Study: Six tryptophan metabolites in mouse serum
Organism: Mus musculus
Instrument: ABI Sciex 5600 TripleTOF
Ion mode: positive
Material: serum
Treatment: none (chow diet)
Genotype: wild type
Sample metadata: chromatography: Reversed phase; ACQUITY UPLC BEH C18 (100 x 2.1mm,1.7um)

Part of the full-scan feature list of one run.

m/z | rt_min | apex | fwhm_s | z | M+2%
398.7554 | 0.61 | 9.2e1 | 21 | - | -
259.8886 | 0.61 | 8.2e1 | 26 | - | -
177.0878 | 0.61 | 7.3e1 | 16 | - | -
149.9078 | 0.61 | 5.3e1 | 34 | - | -
183.0743 | 0.61 | 5.2e1 | 21 | - | -
184.0587 | 0.61 | 5.1e1 | 31 | - | -
385.3143 | 0.61 | 4.5e1 | 26 | - | -
245.8937 | 0.65 | 6.9e1 | 21 | - | -
260.8841 | 0.65 | 4.9e1 | 21 | - | -
221.1520 | 0.65 | 3.7e1 | 44 | - | -
132.9311 | 0.65 | 3.4e1 | 31 | - | -
136.0744 | 0.65 | 2.7e1 | 26 | - | -
297.0825 | 0.69 | 5.0e1 | 18 | - | -
312.8486 | 0.69 | 4.8e1 | 21 | - | -
193.1206 | 0.69 | 4.5e1 | 28 | - | -
141.5143 | 0.69 | 4.2e1 | 16 | - | -
185.1151 | 0.74 | 1.3e2 | 18 | - | -
155.0016 | 0.74 | 1.1e2 | 21 | - | -
301.1401 | 0.74 | 7.7e1 | 31 | - | -
174.9886 | 0.74 | 7.1e1 | 21 | - | -
174.9521 | 0.74 | 7.1e1 | 23 | - | -
121.0644 | 0.74 | 6.8e1 | 21 | - | -
332.0935 | 0.74 | 6.5e1 | 41 | - | -
159.1150 | 0.74 | 5.6e1 | 16 | - | -
141.0701 | 0.74 | 5.3e1 | 18 | - | -
228.0846 | 0.74 | 3.6e1 | 26 | - | -
253.8360 | 0.78 | 6.2e1 | 26 | - | -
69.0111 | 0.78 | 3.6e1 | 16 | - | -
313.1427 | 0.82 | 1.0e2 | 26 | - | -
138.9695 | 0.82 | 4.1e1 | 13 | - | -
178.9858 | 0.82 | 4.0e1 | 21 | - | -
169.9858 | 1.04 | 1.6e3 | 8 | - | -
148.0037 | 1.08 | 9.9e2 | 8 | - | -
246.3345 | 1.08 | 6.7e2 | 8 | - | -
144.0645 | 1.12 | 4.2e2 | 23 | - | -
274.1028 | 1.17 | 6.6e2 | 18 | - | -
98.9835 | 1.17 | 4.5e2 | 39 | - | -
355.0680 | 1.17 | 3.6e2 | 8 | - | -
397.1286 | 1.21 | 1.8e3 | 13 | - | -
197.0527 | 1.21 | 6.1e2 | 10 | - | -
267.0581 | 1.21 | 5.5e2 | 13 | - | -
61.0103 | 1.25 | 1.4e3 | 10 | - | -
62.9894 | 1.25 | 1.2e3 | 10 | - | -
130.0864 | 1.25 | 8.1e2 | 21 | - | -
115.0496 | 1.25 | 2.7e2 | 16 | - | -
330.0714 | 1.30 | 1.4e3 | 18 | - | -
702.0431 | 1.30 | 9.2e2 | 10 | - | -
405.0287 | 1.30 | 8.9e2 | 13 | - | -
208.2763 | 1.30 | 7.5e2 | 10 | - | -
724.0281 | 1.30 | 6.2e2 | 23 | - | -
211.0670 | 1.30 | 6.2e2 | 21 | - | -
472.9891 | 1.30 | 4.0e2 | 21 | - | -
318.0670 | 1.30 | 2.8e2 | 16 | - | -
216.9841 | 1.30 | 2.0e2 | 18 | - | -
159.0271 | 1.34 | 9.5e2 | 28 | - | -
667.0736 | 1.34 | 8.7e2 | 13 | - | -
203.4790 | 1.34 | 7.3e2 | 16 | - | -
387.5750 | 1.34 | 5.0e2 | 16 | - | -
429.5517 | 1.34 | 4.7e2 | 36 | - | -
171.0753 | 1.34 | 3.0e2 | 13 | - | -
384.2479 | 1.34 | 2.2e2 | 13 | - | -
101.0026 | 1.38 | 7.1e2 | 26 | - | -
359.8349 | 1.38 | 4.4e2 | 16 | - | -
321.9958 | 1.38 | 3.4e2 | 28 | - | -
148.0954 | 1.38 | 3.2e2 | 18 | - | -
164.9199 | 1.38 | 1.7e2 | 23 | - | -
310.0346 | 1.43 | 4.6e2 | 13 | - | -
159.1205 | 1.43 | 3.7e2 | 21 | - | -
171.0264 | 1.43 | 3.3e2 | 26 | - | -
135.0018 | 1.43 | 3.0e2 | 23 | - | -
391.2810 | 1.43 | 2.6e2 | 34 | - | -
139.0504 | 1.47 | 2.4e2 | 26 | - | -
426.0108 | 1.51 | 1.1e3 | 13 | - | -
382.0180 | 1.51 | 5.7e2 | 28 | - | -
151.0612 | 1.51 | 5.4e2 | 23 | - | -
247.5136 | 1.51 | 4.7e2 | 21 | - | -
131.9288 | 1.51 | 2.5e2 | 13 | - | -
156.0754 | 1.51 | 1.7e2 | 16 | - | -
110.9745 | 1.51 | 1.4e2 | 16 | - | -
233.9814 | 1.56 | 1.9e3 | 18 | - | -
324.0132 | 1.56 | 6.3e2 | 21 | - | -
177.9915 | 1.56 | 5.2e2 | 16 | - | -
332.9561 | 1.56 | 5.1e2 | 21 | - | -
395.0798 | 1.56 | 4.3e2 | 21 | - | -
309.0501 | 1.56 | 3.6e2 | 10 | - | -
188.9841 | 1.56 | 3.2e2 | 16 | - | -
221.0110 | 1.56 | 2.9e2 | 18 | - | -
263.9564 | 1.56 | 2.3e2 | 21 | - | -
190.9891 | 1.56 | 1.4e2 | 18 | - | -
205.9868 | 1.60 | 1.1e3 | 18 | - | -
234.9886 | 1.60 | 8.9e2 | 16 | - | -
185.9844 | 1.60 | 3.8e2 | 18 | - | -
152.0537 | 1.60 | 3.6e2 | 23 | - | -
135.0279 | 1.60 | 3.5e2 | 18 | - | -
113.0205 | 1.60 | 3.2e2 | 16 | - | -
172.0393 | 1.60 | 2.6e2 | 18 | - | -
303.0304 | 1.60 | 2.2e2 | 21 | - | -
323.9770 | 1.60 | 2.2e2 | 10 | - | -
410.0150 | 1.60 | 1.7e2 | 18 | - | -
291.9875 | 1.64 | 8.3e2 | 16 | - | -
309.0918 | 1.64 | 6.3e2 | 21 | - | -
363.0232 | 1.64 | 4.7e2 | 13 | - | -
104.0522 | 1.64 | 4.2e2 | 23 | - | -
427.0146 | 1.64 | 3.9e2 | 21 | - | -
190.9640 | 1.64 | 3.7e2 | 13 | - | -
287.9793 | 1.64 | 3.5e2 | 23 | - | -
68.9966 | 1.64 | 2.0e2 | 13 | - | -
270.9661 | 1.64 | 1.9e2 | 21 | - | -
282.9300 | 1.64 | 1.3e2 | 18 | - | -
437.9714 | 1.69 | 2.0e3 | 16 | 1 | -
139.0014 | 1.69 | 6.2e2 | 13 | - | -
393.9803 | 1.69 | 6.2e2 | 16 | - | -
429.0231 | 1.69 | 4.3e2 | 16 | - | -
129.0168 | 1.69 | 3.9e2 | 21 | - | -
440.9802 | 1.69 | 3.5e2 | 16 | - | -
356.9459 | 1.69 | 3.0e2 | 13 | - | -
148.0417 | 1.69 | 2.9e2 | 21 | - | -
230.0953 | 1.69 | 2.3e2 | 18 | - | -
344.9246 | 1.69 | 2.3e2 | 10 | - | -
144.9580 | 1.69 | 1.4e2 | 13 | - | -
280.1381 | 1.73 | 1.6e3 | 16 | - | -
262.1278 | 1.73 | 8.1e2 | 16 | 1 | -
175.0219 | 1.73 | 3.5e2 | 16 | - | -
333.1387 | 1.73 | 3.3e2 | 13 | - | -
201.9548 | 1.73 | 3.1e2 | 16 | - | -
111.0070 | 1.73 | 2.0e2 | 18 | - | -
282.1175 | 1.73 | 2.0e2 | 10 | - | -
194.0775 | 1.77 | 7.3e2 | 16 | - | -
136.0129 | 1.77 | 2.9e2 | 26 | - | -
538.1253 | 1.81 | 2.0e3 | 8 | - | -
113.0339 | 1.81 | 1.8e3 | 8 | - | -
269.5680 | 1.81 | 1.5e3 | 10 | - | -
291.1378 | 1.81 | 1.5e3 | 10 | - | -
409.0835 | 1.81 | 9.4e2 | 16 | - | -
381.0894 | 1.81 | 7.9e2 | 13 | - | -
84.0436 | 1.81 | 4.8e2 | 21 | - | -
343.1583 | 1.81 | 3.5e2 | 8 | - | -
666.0695 | 1.86 | 2.1e3 | 8 | - | -
267.0584 | 1.86 | 2.0e3 | 10 | - | -
667.0744 | 1.86 | 2.0e3 | 10 | - | -
334.0435 | 1.86 | 1.5e3 | 10 | 2 | -
637.1375 | 1.86 | 1.1e3 | 13 | - | -
711.1214 | 1.86 | 8.9e2 | 10 | - | -
312.1718 | 1.86 | 7.3e2 | 10 | - | -
348.0696 | 1.86 | 7.1e2 | 8 | - | -
326.0562 | 1.86 | 4.7e2 | 13 | - | -
274.0940 | 1.86 | 1.7e2 | 18 | - | -
372.6048 | 1.90 | 1.8e3 | 8 | - | -
241.1545 | 1.90 | 1.3e3 | 10 | - | -
468.1283 | 1.90 | 1.0e3 | 18 | - | -
391.2856 | 1.90 | 7.9e2 | 10 | - | -
113.9631 | 1.90 | 5.5e2 | 23 | - | -
189.9559 | 1.90 | 3.1e2 | 10 | - | -
384.0907 | 1.90 | 2.8e2 | 21 | - | -
158.9588 | 1.90 | 2.2e2 | 26 | - | -
113.1064 | 1.90 | 1.3e2 | 28 | - | -
251.0642 | 1.94 | 6.1e2 | 13 | - | -
365.1153 | 1.94 | 2.5e2 | 18 | - | -
335.1204 | 2.03 | 4.4e2 | 16 | - | -
132.0771 | 2.03 | 2.7e2 | 16 | - | -
313.0841 | 2.07 | 2.1e3 | 13 | - | -
191.0802 | 2.07 | 8.4e2 | 8 | - | -
327.0894 | 2.07 | 7.9e2 | 16 | - | -
221.0916 | 2.07 | 6.4e2 | 18 | - | -
678.1455 | 2.07 | 4.2e2 | 18 | - | -
204.9788 | 2.07 | 4.1e2 | 23 | - | -
155.0829 | 2.12 | 1.5e3 | 10 | - | -
53.0136 | 2.12 | 4.8e2 | 13 | - | -
321.0810 | 2.12 | 4.6e2 | 13 | - | -
400.1282 | 2.16 | 6.3e2 | 16 | - | -
422.1209 | 2.16 | 5.6e2 | 13 | - | -
162.0755 | 2.16 | 3.2e2 | 70 | - | -
161.0943 | 2.16 | 2.7e2 | 28 | - | -
313.1398 | 2.16 | 2.2e2 | 21 | - | -
301.0745 | 2.16 | 2.2e2 | 26 | - | -
98.9834 | 2.16 | 1.4e2 | 62 | - | -
316.1362 | 2.20 | 1.3e3 | 13 | - | -
215.0151 | 2.20 | 2.6e2 | 41 | - | -
85.0280 | 2.25 | 5.9e1 | 36 | - | -
317.1368 | 2.29 | 5.0e2 | 16 | - | -
476.1310 | 2.29 | 2.4e2 | 8 | - | -
309.2022 | 2.29 | 1.9e2 | 8 | - | -
245.0795 | 2.29 | 7.5e1 | 13 | - | -
154.9664 | 2.29 | 7.4e1 | 34 | - | -
361.2352 | 2.29 | 6.7e1 | 13 | - | -
147.1144 | 2.29 | 6.4e1 | 18 | - | -
113.9627 | 2.33 | 4.1e2 | 88 | - | -
127.0372 | 2.33 | 1.7e2 | 10 | - | -
115.9633 | 2.33 | 8.2e1 | 13 | - | -
308.5811 | 2.33 | 5.8e1 | 23 | - | -
655.1676 | 2.38 | 2.1e3 | 8 | - | -
328.0880 | 2.38 | 1.3e3 | 10 | 2 | -
339.0795 | 2.38 | 4.5e2 | 13 | - | -
677.1497 | 2.38 | 3.2e2 | 10 | - | -
354.5465 | 2.38 | 1.7e2 | 16 | - | -
355.5466 | 2.38 | 1.4e2 | 10 | - | -
55.0095 | 2.38 | 1.4e2 | 44 | - | -
347.0627 | 2.38 | 1.3e2 | 13 | - | -
485.1194 | 2.38 | 1.3e2 | 16 | - | -
356.0489 | 2.38 | 1.2e2 | 8 | - | -
190.9333 | 2.38 | 7.1e1 | 28 | - | -
202.9510 | 2.38 | 6.9e1 | 34 | - | -
199.0563 | 2.42 | 4.1e2 | 8 | - | -
203.9712 | 2.42 | 2.1e2 | 10 | - | -
340.0744 | 2.42 | 1.4e2 | 10 | - | -
310.1146 | 2.42 | 1.4e2 | 10 | - | -
413.2649 | 2.42 | 1.4e2 | 47 | - | -
351.1545 | 2.42 | 1.3e2 | 10 | - | -
143.9582 | 2.42 | 1.2e2 | 88 | - | -
217.1058 | 2.42 | 1.1e2 | 18 | - | -
466.1459 | 2.42 | 9.9e1 | 16 | - | -
341.0932 | 2.42 | 9.1e1 | 26 | - | -
298.5675 | 2.42 | 8.5e1 | 16 | - | -
313.8683 | 2.42 | 5.6e1 | 13 | - | -
281.0745 | 2.46 | 1.0e2 | 21 | - | -
160.1327 | 2.46 | 8.9e1 | 10 | - | -
60.0442 | 2.46 | 3.7e1 | 31 | - | -
173.0775 | 2.51 | 1.0e3 | 10 | - | -
162.1109 | 2.51 | 7.7e1 | 36 | - | -
141.9581 | 2.55 | 8.6e2 | 57 | 1 | -
160.0753 | 2.55 | 6.4e2 | 10 | - | -
381.0872 | 2.55 | 2.0e2 | 31 | - | -
332.9562 | 2.55 | 1.5e2 | 23 | - | -
210.9240 | 2.55 | 1.4e2 | 62 | - | -
236.9415 | 2.55 | 1.1e2 | 21 | - | -
274.0909 | 2.55 | 1.0e2 | 31 | - | -
145.0487 | 2.55 | 8.8e1 | 49 | - | -
139.9629 | 2.55 | 8.1e1 | 36 | - | -
171.0982 | 2.55 | 8.1e1 | 18 | - | -
322.9967 | 2.55 | 6.7e1 | 21 | - | -
206.1031 | 2.55 | 4.7e1 | 23 | - | -
99.9688 | 2.55 | 3.6e1 | 16 | - | -
335.5934 | 2.59 | 1.8e2 | 10 | - | -
343.9128 | 2.59 | 1.8e2 | 13 | - | -
113.1068 | 2.59 | 1.7e2 | 57 | - | -
404.1744 | 2.59 | 1.6e2 | 21 | - | -
186.9542 | 2.59 | 1.5e2 | 13 | - | -
278.5708 | 2.59 | 1.4e2 | 18 | - | -
127.0746 | 2.59 | 1.1e2 | 10 | - | -
436.3398 | 2.59 | 1.0e2 | 23 | - | -
145.9287 | 2.59 | 8.8e1 | 18 | - | -
80.0506 | 2.59 | 8.3e1 | 10 | - | -
156.9634 | 2.59 | 7.9e1 | 18 | - | -
382.8368 | 2.59 | 7.8e1 | 31 | - | -
56.9415 | 2.59 | 7.7e1 | 36 | - | -
232.9049 | 2.59 | 6.1e1 | 18 | - | -
156.0747 | 2.59 | 5.8e1 | 16 | - | -
249.1879 | 2.59 | 4.7e1 | 21 | - | -
243.0836 | 2.64 | 8.3e2 | 18 | - | -
340.1602 | 2.64 | 5.2e2 | 10 | - | -
122.0956 | 2.64 | 4.2e2 | 10 | - | -
418.1939 | 2.64 | 3.3e2 | 8 | - | -
61.0392 | 2.64 | 2.1e2 | 44 | - | -
167.0689 | 2.64 | 2.1e2 | 13 | - | -
363.0337 | 2.64 | 1.3e2 | 21 | - | -
195.9111 | 2.64 | 1.2e2 | 16 | - | -
384.3079 | 2.64 | 8.0e1 | 34 | - | -
302.0045 | 2.64 | 7.8e1 | 21 | - | -
211.0573 | 2.68 | 3.9e2 | 16 | - | -
194.1171 | 2.68 | 2.7e2 | 18 | - | -
292.1028 | 2.68 | 9.2e1 | 28 | - | -
308.5848 | 2.68 | 7.0e1 | 16 | - | -
396.0943 | 2.68 | 6.3e1 | 16 | - | -
147.1119 | 2.68 | 5.1e1 | 18 | - | -
301.1390 | 2.68 | 5.1e1 | 16 | - | -
84.9593 | 2.68 | 4.3e1 | 21 | - | -
372.0968 | 2.72 | 9.6e2 | 13 | - | -
310.1756 | 2.72 | 4.8e2 | 13 | - | -
136.0750 | 2.72 | 1.8e2 | 16 | - | -
267.1323 | 2.72 | 1.6e2 | 8 | - | -
305.0853 | 2.72 | 1.5e2 | 13 | - | -
328.5907 | 2.72 | 9.0e1 | 16 | - | -
119.0876 | 2.72 | 8.7e1 | 31 | - | -
56.1549 | 2.72 | 4.3e1 | 16 | - | -
72.0803 | 2.72 | 3.3e1 | 31 | - | -
185.0806 | 2.76 | 3.9e2 | 21 | - | -
469.1063 | 2.76 | 2.1e2 | 10 | - | -
414.1282 | 2.76 | 1.8e2 | 10 | - | -
163.0753 | 2.76 | 1.3e2 | 36 | - | -
121.0645 | 2.76 | 8.6e1 | 21 | - | -
53.8439 | 2.76 | 7.4e1 | 23 | - | -
136.0610 | 2.81 | 2.3e2 | 10 | - | -
172.0960 | 2.81 | 2.1e2 | 13 | - | -
212.0893 | 2.81 | 1.6e2 | 13 | - | -
107.0483 | 2.89 | 1.3e3 | 10 | - | -
189.0729 | 2.89 | 3.2e2 | 26 | - | -
91.0537 | 2.89 | 2.7e2 | 10 | - | -
335.1253 | 2.94 | 3.7e2 | 13 | - | -
59.0471 | 2.94 | 2.2e2 | 13 | - | -
72.9366 | 2.94 | 1.3e2 | 181 | - | -
159.9622 | 2.94 | 1.3e2 | 16 | - | -
236.9458 | 2.94 | 1.2e2 | 10 | - | -
177.9474 | 2.94 | 1.0e2 | 34 | - | -
394.1277 | 2.98 | 1.2e3 | 10 | - | -
568.1372 | 2.98 | 2.4e2 | 16 | - | -
208.9425 | 2.98 | 2.2e2 | 10 | - | -
351.1218 | 2.98 | 1.4e2 | 18 | - | -
550.1279 | 2.98 | 1.3e2 | 21 | - | -
193.9212 | 3.02 | 2.1e2 | 39 | - | -
182.0789 | 3.02 | 1.9e2 | 13 | - | -
308.0899 | 3.07 | 4.6e2 | 16 | - | -
483.1195 | 3.07 | 2.6e2 | 8 | - | -
142.9382 | 3.07 | 1.5e2 | 26 | - | -
205.0152 | 3.11 | 1.6e3 | 10 | - | -
127.0722 | 3.11 | 1.5e3 | 10 | - | -
297.1439 | 3.11 | 1.3e3 | 10 | - | -
53.0129 | 3.11 | 6.0e2 | 8 | - | -
164.9198 | 3.11 | 2.3e2 | 18 | - | -
261.1451 | 3.11 | 1.5e2 | 18 | - | -
335.1317 | 3.15 | 8.0e2 | 16 | - | -
257.0976 | 3.15 | 2.3e2 | 13 | - | -
182.9612 | 3.15 | 8.8e1 | 111 | - | -
185.0801 | 3.20 | 1.3e3 | 21 | - | -
149.0595 | 3.20 | 4.4e2 | 8 | - | -
568.2158 | 3.20 | 2.8e2 | 16 | - | -
121.0640 | 3.20 | 2.5e2 | 10 | - | -
464.1330 | 3.20 | 2.5e2 | 13 | - | -
422.1570 | 3.20 | 1.6e2 | 10 | - | -
446.1220 | 3.20 | 1.6e2 | 34 | - | -
115.9634 | 3.20 | 1.0e2 | 26 | - | -
102.0910 | 3.24 | 3.2e2 | 13 | - | -
114.0911 | 3.24 | 2.7e2 | 21 | - | -
167.0691 | 3.24 | 2.6e2 | 23 | - | -
56.0114 | 3.24 | 1.4e2 | 78 | - | -
249.1841 | 3.24 | 1.2e2 | 26 | - | -
239.0927 | 3.24 | 1.1e2 | 21 | - | -
190.9322 | 3.24 | 1.0e2 | 13 | - | -
53.8441 | 3.24 | 7.1e1 | 36 | - | -
279.1337 | 3.28 | 2.0e3 | 10 | 1 | -
155.0699 | 3.28 | 1.1e3 | 16 | - | -
137.0592 | 3.28 | 1.1e3 | 13 | - | -
173.0794 | 3.28 | 3.6e2 | 23 | - | -
390.0751 | 3.33 | 1.9e3 | 8 | - | -
371.0975 | 3.33 | 3.7e2 | 10 | - | -
124.9640 | 3.33 | 1.5e2 | 67 | - | -
59.0482 | 3.33 | 5.8e1 | 28 | - | -
199.0934 | 3.37 | 3.7e2 | 10 | - | -
362.0087 | 3.37 | 2.0e2 | 13 | - | -
262.8833 | 3.37 | 1.6e2 | 16 | - | -
281.0493 | 3.37 | 1.0e2 | 16 | - | -
274.0908 | 3.37 | 8.1e1 | 16 | - | -
98.9836 | 3.37 | 7.6e1 | 26 | - | -
427.1023 | 3.41 | 8.6e2 | 18 | - | -
365.1913 | 3.41 | 5.5e2 | 13 | - | -
234.9461 | 3.41 | 1.7e2 | 80 | - | -
136.9213 | 3.41 | 7.8e1 | 28 | - | -
165.0534 | 3.46 | 2.9e2 | 8 | - | -
332.0910 | 3.46 | 1.9e2 | 23 | - | -
177.9480 | 3.46 | 1.3e2 | 13 | - | -
185.0806 | 3.50 | 9.7e2 | 10 | - | -
139.0746 | 3.50 | 4.9e2 | 8 | - | -
197.0784 | 3.50 | 2.5e2 | 16 | - | -
203.0916 | 3.50 | 2.4e2 | 23 | - | -
262.8913 | 3.50 | 1.3e2 | 8 | - | -
139.9630 | 3.50 | 1.2e2 | 34 | - | -
145.9292 | 3.50 | 1.0e2 | 93 | - | -
71.9292 | 3.50 | 9.7e1 | 18 | - | -
159.9650 | 3.50 | 8.3e1 | 21 | - | -
413.2653 | 3.54 | 1.7e2 | 13 | - | -
358.2015 | 3.54 | 1.6e2 | 16 | - | -
484.1194 | 3.54 | 1.0e2 | 18 | - | -
110.0596 | 3.54 | 6.7e1 | 31 | - | -
373.1158 | 3.63 | 1.4e3 | 16 | - | -
157.0826 | 3.63 | 5.7e2 | 13 | - | -
243.0826 | 3.63 | 2.0e2 | 26 | - | -
91.0530 | 3.63 | 2.0e2 | 21 | - | -
171.0624 | 3.63 | 1.9e2 | 13 | - | -
613.1582 | 3.63 | 1.8e2 | 28 | - | -
145.0482 | 3.63 | 6.4e1 | 41 | - | -
378.1343 | 3.67 | 2.2e2 | 16 | - | -
117.9341 | 3.67 | 1.9e2 | 60 | - | -
154.9670 | 3.67 | 8.0e1 | 39 | - | -
241.1064 | 3.67 | 5.7e1 | 39 | - | -
97.9680 | 3.71 | 3.9e2 | 13 | - | -
115.0749 | 3.71 | 3.0e2 | 13 | - | -
89.9393 | 3.71 | 2.1e2 | 13 | - | -
55.9344 | 3.71 | 1.9e2 | 18 | - | -
115.9639 | 3.71 | 8.0e1 | 26 | - | -
194.1175 | 3.76 | 2.5e2 | 13 | - | -
255.0592 | 3.76 | 1.1e2 | 31 | - | -
504.2795 | 3.80 | 9.1e1 | 10 | - | -
445.1362 | 3.84 | 4.7e2 | 10 | - | -
166.0861 | 3.84 | 4.6e2 | 13 | - | -
313.1422 | 3.84 | 1.7e2 | 18 | - | -
167.0697 | 3.84 | 1.7e2 | 16 | - | -
332.0957 | 3.84 | 1.6e2 | 10 | - | -
464.1703 | 3.84 | 1.1e2 | 16 | - | -
127.0378 | 3.84 | 1.0e2 | 41 | - | -
358.2032 | 3.84 | 9.6e1 | 34 | - | -
71.9287 | 3.84 | 8.0e1 | 60 | - | -
441.1720 | 3.89 | 2.7e2 | 10 | - | -
271.1149 | 3.93 | 1.8e3 | 10 | - | -
207.0625 | 3.93 | 1.7e3 | 10 | - | -
449.2368 | 3.93 | 1.1e3 | 13 | - | -
230.1383 | 3.93 | 9.7e2 | 13 | - | -
213.1115 | 3.93 | 8.6e2 | 10 | - | -
185.0803 | 3.93 | 4.6e2 | 16 | - | -
177.0901 | 3.93 | 3.2e2 | 13 | - | -
195.1008 | 3.93 | 3.1e2 | 10 | - | -
202.1072 | 3.93 | 2.6e2 | 10 | - | -
